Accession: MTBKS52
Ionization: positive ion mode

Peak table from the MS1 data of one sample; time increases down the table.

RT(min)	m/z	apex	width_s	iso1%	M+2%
0.71	110.676	3.2e1	3	-	-
0.71	149.954	3.0e1	4	-	-
0.71	368.874	2.9e1	4	-	-
0.71	569.842	2.7e1	2	-	-
0.71	843.810	2.7e1	4	-	-
0.71	637.820	2.6e1	3	-	-
0.71	617.831	2.3e1	3	-	-
0.72	441.874	8.9e1	4	-	-
0.72	270.945	8.7e1	3	-	-
0.72	412.918	8.5e1	3	-	-
0.72	411.920	8.2e1	4	-	-
0.72	269.947	8.0e1	4	-	-
0.72	100.024	6.8e1	4	-	-
0.72	105.003	4.5e1	4	-	-
0.72	152.037	3.0e1	3	-	-
0.72	153.033	3.0e1	4	-	-
0.72	329.890	2.9e1	3	-	-
0.72	929.761	2.4e1	4	-	-
0.72	698.859	2.3e1	3	-	-
0.72	539.879	2.2e1	3	-	-
0.73	215.912	8.8e1	4	-	-
0.73	496.903	6.0e1	4	-	-
0.73	475.780	5.6e1	3	-	-
0.73	757.824	5.1e1	3	-	-
0.73	185.963	4.3e1	4	-	-
0.73	872.797	3.9e1	4	-	-
0.73	115.988	3.6e1	5	-	-
0.73	369.868	2.4e1	3	-	-
0.73	685.808	2.4e1	4	-	-
0.73	570.839	2.3e1	3	-	-
0.74	450.900	6.0e1	4	-	-
0.74	327.892	4.7e1	4	-	-
0.74	117.946	4.3e1	3	-	-
0.77	610.715	8.6e1	3	-	-
0.78	190.912	9.1e1	3	-	-
0.79	1176.382	7.3e1	3	-	-
0.79	1312.293	6.2e1	3	-	-
0.80	1242.347	6.0e1	3	-	-
0.85	149.063	8.2e1	3	-	-
0.85	131.052	7.7e1	4	-	-
0.85	560.175	2.3e1	3	-	-
0.87	118.086	4.0e1	3	-	-
0.87	285.011	3.5e1	3	-	-
0.87	176.889	2.7e1	3	-	-
0.89	439.140	7.3e1	2	-	-
0.89	203.052	4.3e1	4	-	-
0.90	249.035	8.9e1	4	-	-
0.92	279.046	7.7e1	4	-	-
0.92	204.085	3.3e1	3	-	-
0.93	364.065	8.3e1	2	-	-
0.93	885.240	6.9e1	2	-	-
0.93	666.166	6.9e1	2	-	-
0.93	679.197	5.7e1	2	-	-
0.93	112.049	5.2e1	2	-	-
0.93	324.055	5.0e1	2	-	-
0.93	619.216	3.9e1	3	-	-
0.93	157.012	3.7e1	5	-	-
0.93	115.040	3.2e1	4	-	-
0.93	1228.359	3.2e1	3	-	-
0.94	1749.538	8.9e1	2	92	-
0.94	835.243	8.0e1	3	-	-
0.94	133.060	8.0e1	6	-	-
0.94	261.039	7.6e1	3	-	-
0.94	152.056	7.1e1	3	-	-
0.94	322.082	6.9e1	3	-	-
0.94	136.062	6.7e1	4	-	-
0.94	1578.973	6.6e1	2	-	-
0.94	644.163	4.1e1	3	-	-
0.94	451.042	3.6e1	3	-	-
0.94	712.696	3.3e1	2	-	-
0.94	106.049	2.5e1	8	-	-
0.95	673.168	8.1e1	4	-	-
0.95	475.172	7.6e1	4	-	-
0.95	448.165	6.7e1	4	-	-
0.95	134.046	6.6e1	10	-	-
0.95	541.131	6.3e1	3	-	-
0.95	265.013	5.9e1	5	-	-
0.95	576.091	5.6e1	5	-	-
0.95	381.541	4.1e1	3	-	-
0.95	558.085	3.7e1	4	-	-
0.95	414.040	2.6e1	3	-	-
0.96	354.099	4.9e1	3	-	-
0.96	805.184	4.4e1	5	-	-
0.96	185.008	3.9e1	4	-	-
0.96	797.121	7.8e1	5	-	-
0.96	1201.223	7.7e1	7	-	-
0.96	805.172	5.2e1	10	-	-
0.96	843.133	4.1e1	8	-	-
0.96	776.104	3.9e1	4	-	-
0.97	1239.180	6.1e1	4	40	45
0.97	499.114	4.4e1	3	-	-
0.97	455.005	4.2e1	6	-	-
0.98	758.983	2.8e1	3	-	-
0.98	607.078	2.3e1	3	-	-
0.99	174.888	2.9e1	6	-	-
0.99	1003.116	2.2e1	3	-	-
1.00	169.014	3.7e1	4	-	-
1.00	230.991	2.4e1	5	-	-
1.00	1241.190	2.2e1	3	-	-
1.01	897.060	3.6e1	4	-	-
1.01	212.841	2.0e1	3	-	-
1.01	652.933	3.3e1	5	-	-
1.02	275.990	4.2e1	12	-	-
1.02	739.155	2.6e1	5	-	-
1.02	806.174	2.1e1	3	-	-
1.03	738.135	3.4e1	6	-	-
1.03	860.107	2.7e1	5	-	-
1.03	874.077	2.5e1	6	-	-
1.03	157.010	2.1e1	3	-	-
1.04	490.177	5.8e1	5	-	-
1.04	448.162	2.8e1	4	-	-
1.04	554.957	2.2e1	9	-	-
1.06	495.009	3.3e1	8	-	-
1.07	396.032	5.3e1	17	-	-
1.08	335.067	3.1e1	5	-	-
1.10	134.047	3.0e1	7	-	-
1.13	115.038	2.0e1	12	-	-
1.14	205.951	2.0e1	6	-	-
1.15	277.972	5.5e1	4	-	-
1.15	322.968	2.0e1	7	-	-
1.18	247.042	7.3e1	15	-	-
1.19	165.053	2.1e1	5	-	-
1.22	362.998	5.1e1	5	-	-
1.23	325.040	5.6e1	4	-	-
1.23	230.993	3.8e1	4	-	-
1.23	123.045	2.6e1	10	-	-
1.24	383.077	6.8e1	7	-	-
1.26	393.974	2.6e1	6	-	-
1.27	589.074	2.0e1	6	-	-
1.28	589.059	2.8e1	10	-	-
1.28	261.051	2.2e1	3	-	-
1.29	277.105	7.9e1	5	-	-
1.30	101.022	2.0e1	5	-	-
1.31	152.055	7.8e1	4	-	-
1.32	460.199	6.2e1	4	-	-
1.32	152.057	6.0e1	6	-	-
1.32	147.079	3.0e1	7	-	-
1.33	136.060	8.2e1	3	-	-
1.33	112.049	3.6e1	4	-	-
1.33	115.040	3.1e1	10	-	-
1.33	189.039	2.2e1	6	-	-
1.34	146.090	7.1e1	3	-	-
1.34	261.056	6.2e1	4	-	-
1.34	124.039	5.5e1	3	-	-
1.36	139.005	6.8e1	5	-	-
1.36	383.071	3.1e1	4	-	-
1.37	437.975	3.7e1	4	-	-
1.38	111.006	2.6e1	5	-	-
1.40	261.052	3.8e1	4	-	-
1.40	141.958	2.4e1	21	-	-
1.41	215.011	2.7e1	2	-	-
1.44	169.013	4.7e1	3	-	-
1.44	307.042	3.8e1	5	-	-
1.45	104.052	4.4e1	6	9	-
1.45	419.960	4.3e1	7	-	-
1.45	147.072	2.7e1	5	-	-
1.48	544.059	2.2e1	8	-	-
1.49	147.076	3.4e1	6	-	-
1.50	113.023	7.3e1	4	-	-
1.50	141.018	6.2e1	2	-	-
1.50	125.022	5.4e1	4	-	-
1.50	451.984	3.4e1	11	-	-
1.50	185.006	2.8e1	3	-	-
1.51	165.055	7.1e1	14	-	-
1.51	450.974	5.6e1	5	-	-
1.51	130.047	5.6e1	13	-	-
1.51	143.033	5.0e1	5	-	-
1.51	244.988	2.3e1	4	-	-
1.51	261.056	4.8e1	10	-	-
1.51	247.127	4.5e1	4	-	-
1.51	409.016	3.5e1	4	-	-
1.52	157.013	9.0e1	6	-	-
1.52	440.981	8.6e1	5	-	-
1.52	147.030	4.8e1	5	-	-
1.52	263.955	2.7e1	9	-	-
1.52	435.974	2.0e1	4	-	-
1.53	175.023	4.4e1	7	-	-
1.53	248.032	2.4e1	3	-	-
1.53	189.041	2.1e1	3	-	-
1.54	193.032	2.8e1	4	-	-
1.54	683.916	2.1e1	4	-	-
1.54	433.973	2.0e1	4	-	-
1.55	406.139	5.1e1	4	-	-
1.55	287.970	2.6e1	5	-	-
1.55	335.942	2.5e1	3	-	-
1.55	415.099	2.0e1	5	-	-
1.56	229.157	5.4e1	6	-	-
1.56	568.133	2.4e1	5	-	-
1.56	175.110	2.4e1	5	-	-
1.56	201.953	2.3e1	4	-	-
1.56	673.175	8.9e1	5	-	-
1.57	365.103	3.6e1	15	-	-
1.57	158.959	2.2e1	3	-	-
1.62	275.990	2.0e1	2	-	-
1.64	113.961	2.2e1	10	-	-
1.65	166.062	2.8e1	9	-	-
1.73	643.162	2.1e1	3	-	-
1.74	141.959	4.2e1	14	-	-
1.78	322.083	3.9e1	9	-	-
1.78	113.963	2.1e1	5	-	-
1.79	158.962	4.1e1	8	-	-
1.79	121.065	2.7e1	9	-	-
1.79	524.187	2.2e1	4	-	-
1.80	166.057	5.5e1	5	-	-
1.82	538.123	4.5e1	3	-	-
1.82	313.570	3.1e1	5	-	-
1.82	515.130	3.0e1	5	-	-
1.82	673.168	2.5e1	4	-	-
1.83	696.074	7.2e1	3	51	-
1.83	385.082	7.1e1	4	-	-
1.83	331.064	5.2e1	3	-	-
1.83	152.058	2.9e1	4	-	-
1.83	697.072	2.8e1	7	-	-
1.84	635.195	2.7e1	4	-	-
1.84	229.152	6.8e1	4	-	-
1.84	816.267	4.8e1	4	-	-
1.84	148.060	2.6e1	6	-	-
1.85	113.033	9.1e1	4	-	-
1.85	229.153	6.9e1	8	-	-
1.85	416.005	2.7e1	3	-	-
1.85	594.167	2.2e1	5	-	-
1.88	289.970	6.9e1	5	-	-
1.88	524.195	5.1e1	4	-	-
1.88	213.976	2.6e1	5	-	-
1.88	205.116	2.5e1	4	-	-
1.89	269.157	8.6e1	5	-	-
1.89	166.058	7.9e1	6	-	-
1.89	119.047	6.3e1	5	-	-
1.89	667.067	4.3e1	4	-	-
1.89	538.125	4.2e1	3	-	-
1.89	290.976	3.2e1	3	-	-
1.89	298.565	3.1e1	5	-	-
1.89	355.072	8.9e1	2	-	-
1.89	152.055	8.8e1	3	-	-
1.89	130.048	7.0e1	6	-	-
1.89	814.256	2.5e1	3	-	-
1.89	830.293	2.4e1	5	-	-
1.89	269.561	2.1e1	3	-	-
1.90	347.050	4.3e1	5	-	-
1.90	189.955	3.9e1	5	-	-
1.90	219.134	3.9e1	6	-	-
1.90	328.148	3.5e1	4	-	-
1.90	270.165	2.0e1	4	-	-
1.91	241.152	5.8e1	10	16	-
1.91	322.077	3.8e1	4	-	-
1.91	113.963	3.7e1	8	-	-
1.93	189.119	3.1e1	4	-	-
1.93	142.047	2.5e1	4	-	-
1.94	170.043	6.4e1	5	-	-
1.95	169.012	2.3e1	6	-	-
1.97	462.265	2.2e1	3	32	-
1.99	241.156	4.5e1	8	-	-
1.99	121.064	2.8e1	5	-	-
2.00	219.131	5.1e1	4	-	-
2.03	193.125	2.1e1	2	-	-
2.05	288.201	3.9e1	3	-	-
2.05	116.068	3.5e1	5	-	-
2.05	128.950	2.4e1	6	-	-
2.06	186.072	2.4e1	3	-	-
2.08	239.103	3.1e1	4	-	-
2.11	326.168	2.0e1	4	-	-
2.12	246.144	2.1e1	5	-	-
2.13	184.060	4.1e1	3	-	-
2.14	550.112	2.9e1	3	-	-
2.16	422.104	3.3e1	5	-	-
2.16	203.139	2.4e1	3	-	-
2.16	378.723	2.1e1	3	-	-
2.16	123.042	2.0e1	4	-	-
2.17	384.017	2.2e1	3	-	-
2.19	574.124	3.1e1	4	-	-
2.20	481.096	7.0e1	4	-	-
2.20	221.087	1.9e1	3	-	-
2.21	568.134	8.1e1	5	-	-
2.21	141.959	4.8e1	31	-	-
2.24	130.967	3.4e1	14	-	-
2.27	275.107	6.4e1	3	-	-
2.27	203.139	8.0e1	3	-	-
2.27	296.123	5.2e1	4	-	-
2.27	160.075	4.5e1	3	-	-
2.27	351.101	3.8e1	5	-	-
2.28	209.044	3.1e1	4	-	-
2.29	130.970	3.2e1	4	-	-
2.30	186.956	2.4e1	12	-	-
2.30	356.011	2.0e1	5	-	-
2.31	140.044	2.0e1	4	-	-
2.33	189.121	7.4e1	3	-	-
2.33	388.210	4.1e1	5	-	-
2.33	166.084	2.2e1	3	-	-
2.34	283.127	6.7e1	3	-	-
2.34	331.191	2.6e1	2	-	-
2.36	179.049	4.6e1	8	-	-
2.37	314.179	5.0e1	2	-	-
2.38	271.074	4.2e1	5	-	-
2.40	217.153	9.1e1	4	-	-
2.41	166.087	2.2e1	4	-	-
2.44	187.057	2.9e1	3	-	-
2.45	169.050	3.8e1	4	-	-
2.45	138.054	2.2e1	4	-	-
2.49	130.966	3.9e1	14	-	-
2.49	443.155	3.0e1	2	-	-
2.49	288.191	3.0e1	3	-	-
2.49	116.072	2.0e1	4	-	-
2.51	286.174	4.8e1	2	-	-
2.52	279.098	4.3e1	3	-	-
2.52	376.172	2.3e1	3	-	-
2.52	186.954	2.0e1	10	-	-
2.55	452.167	4.5e1	6	-	-
2.55	534.211	3.5e1	3	-	-
2.55	107.048	3.1e1	4	-	-
2.55	131.048	8.4e1	3	-	-
2.55	103.053	5.9e1	3	-	-
2.56	149.059	6.5e1	3	17	-
2.57	745.365	5.8e1	7	-	-
2.58	128.951	4.0e1	31	-	-
2.58	188.034	2.6e1	4	-	-
2.59	137.060	7.2e1	4	-	-
2.60	338.099	5.8e1	7	-	-
2.60	344.086	4.2e1	4	-	-
2.64	200.138	2.4e1	3	-	-
2.66	217.101	4.0e1	2	-	-
2.66	249.124	3.8e1	3	-	-
2.67	433.188	2.2e1	3	-	-
2.71	441.149	4.8e1	3	-	-
2.71	233.149	2.7e1	3	-	-
2.71	202.108	3.4e1	3	-	-
2.72	111.019	2.5e1	15	-	-
2.73	173.126	4.2e1	3	-	-
2.74	279.134	6.3e1	3	-	-
2.76	186.957	2.2e1	14	-	-
2.77	246.141	4.9e1	3	-	-
2.77	516.226	3.6e1	4	-	-
2.77	360.209	2.8e1	4	-	-
2.77	158.080	2.1e1	6	-	-
2.78	405.152	3.5e1	3	-	-
2.78	274.173	3.3e1	3	-	-
2.78	242.147	3.2e1	4	-	-
2.79	322.208	2.4e1	3	21	-
2.82	130.966	5.3e1	29	-	-
2.83	128.951	3.6e1	11	-	-
2.86	132.099	4.1e1	4	-	-
2.91	360.210	4.1e1	5	-	-
2.96	332.215	3.9e1	4	-	-
2.98	111.019	2.3e1	3	-	-
2.99	158.961	7.9e1	132	-	-
3.02	113.961	3.9e1	5	-	-
3.04	450.147	2.9e1	7	-	-
3.05	111.021	2.3e1	12	-	-
3.09	230.155	2.1e1	8	-	-
3.12	280.129	2.3e1	4	-	-
3.13	265.153	4.8e1	2	-	-
3.13	379.134	2.3e1	5	-	-
3.13	348.182	2.0e1	3	-	-
3.14	116.070	2.0e1	6	-	-
3.20	146.059	8.2e1	2	-	-
3.20	159.090	3.8e1	2	-	-
3.20	303.140	3.7e1	3	-	-
3.20	190.077	3.6e1	4	-	-
3.22	483.043	5.3e1	3	-	-
3.23	411.084	7.5e1	3	-	-
3.23	249.074	6.5e1	3	-	-
3.23	353.082	5.6e1	4	-	-
3.23	295.161	4.2e1	3	-	-
3.23	165.052	2.6e1	4	-	-
3.24	186.954	2.6e1	10	-	-
3.25	237.120	6.1e1	3	-	-
3.25	166.085	2.7e1	2	-	-
3.25	302.122	2.6e1	3	-	-
3.26	599.155	4.7e1	3	-	-
3.28	743.198	4.3e1	5	52	-
3.30	113.964	5.4e1	76	-	-
3.30	420.136	3.8e1	3	-	-
3.30	141.959	3.5e1	34	-	-
3.31	295.119	2.9e1	2	-	-
3.31	277.118	3.9e1	3	-	-
3.32	441.097	5.7e1	2	-	-
3.32	171.062	3.8e1	3	-	-
3.34	265.154	8.8e1	3	-	-
3.35	261.142	7.5e1	3	-	-
3.35	111.020	2.5e1	17	-	-
3.36	573.248	6.9e1	2	-	-
3.36	227.163	3.3e1	2	-	-
3.36	259.107	2.8e1	4	-	-
3.38	190.049	7.5e1	4	-	-
3.38	524.734	2.9e1	3	-	-
3.39	130.964	3.8e1	15	-	-
3.39	743.197	2.6e1	6	-	-
3.39	581.138	2.3e1	6	-	-
3.40	113.963	4.7e1	8	-	-
3.40	571.257	2.8e1	2	-	-
3.41	551.910	7.5e1	3	-	-
3.41	259.113	3.9e1	3	-	-
3.42	552.251	5.3e1	5	-	-
3.42	236.094	2.4e1	4	-	-
3.42	147.044	4.2e1	5	-	-
3.42	186.958	2.3e1	4	-	-
3.43	141.960	3.1e1	7	-	-
3.45	303.147	2.5e1	5	-	-
3.48	128.951	4.3e1	45	-	-
3.48	197.081	2.7e1	3	-	-
3.48	381.114	3.5e1	4	-	-
